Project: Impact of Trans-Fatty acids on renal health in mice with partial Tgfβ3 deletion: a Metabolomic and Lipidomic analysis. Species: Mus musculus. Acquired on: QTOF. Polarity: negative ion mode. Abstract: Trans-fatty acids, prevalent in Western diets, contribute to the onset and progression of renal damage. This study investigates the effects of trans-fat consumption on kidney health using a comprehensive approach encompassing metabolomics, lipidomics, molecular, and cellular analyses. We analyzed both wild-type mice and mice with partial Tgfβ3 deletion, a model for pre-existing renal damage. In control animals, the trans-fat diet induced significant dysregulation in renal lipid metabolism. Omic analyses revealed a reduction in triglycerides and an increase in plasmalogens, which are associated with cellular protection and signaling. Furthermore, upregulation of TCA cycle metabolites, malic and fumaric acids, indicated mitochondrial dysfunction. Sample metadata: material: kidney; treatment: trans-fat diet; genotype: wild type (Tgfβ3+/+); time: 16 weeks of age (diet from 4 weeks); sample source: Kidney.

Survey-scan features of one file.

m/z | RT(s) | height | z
984.465 | 748 | 8.8e2 | -
828.095 | 749 | 3.6e3 | -
830.094 | 749 | 2.1e3 | 1
1013.497 | 749 | 1.9e3 | -
842.495 | 749 | 1.4e3 | -
863.539 | 749 | 1.3e3 | 1
1050.443 | 749 | 1.1e3 | -
873.516 | 749 | 1.0e3 | -
791.589 | 749 | 1.0e3 | -
292.987 | 749 | 9.9e2 | -
962.482 | 749 | 9.6e2 | -
945.510 | 750 | 3.5e3 | 1
914.470 | 750 | 1.9e3 | -
833.514 | 750 | 1.9e3 | -
982.457 | 750 | 1.6e3 | -
163.924 | 750 | 1.6e3 | -
910.478 | 750 | 1.0e3 | -
953.531 | 750 | 9.9e2 | -
814.107 | 750 | 8.9e2 | 1
311.961 | 750 | 8.9e2 | -
960.475 | 751 | 3.1e3 | -
764.555 | 751 | 2.6e3 | -
1019.513 | 751 | 2.2e3 | 1
829.500 | 751 | 1.6e3 | 1
1450.133 | 751 | 1.5e3 | 1
916.479 | 751 | 1.3e3 | -
862.547 | 751 | 1.2e3 | -
832.522 | 751 | 1.0e3 | -
901.505 | 751 | 9.0e2 | -
568.495 | 752 | 2.1e3 | 1
983.462 | 752 | 2.1e3 | -
1029.466 | 752 | 1.6e3 | -
906.537 | 752 | 1.3e3 | 1
598.503 | 752 | 1.3e3 | -
929.531 | 752 | 1.1e3 | 1
963.483 | 752 | 1.1e3 | -
889.124 | 752 | 1.1e3 | -
751.576 | 753 | 2.0e3 | -
890.491 | 753 | 1.4e3 | 1
340.984 | 753 | 1.0e3 | -
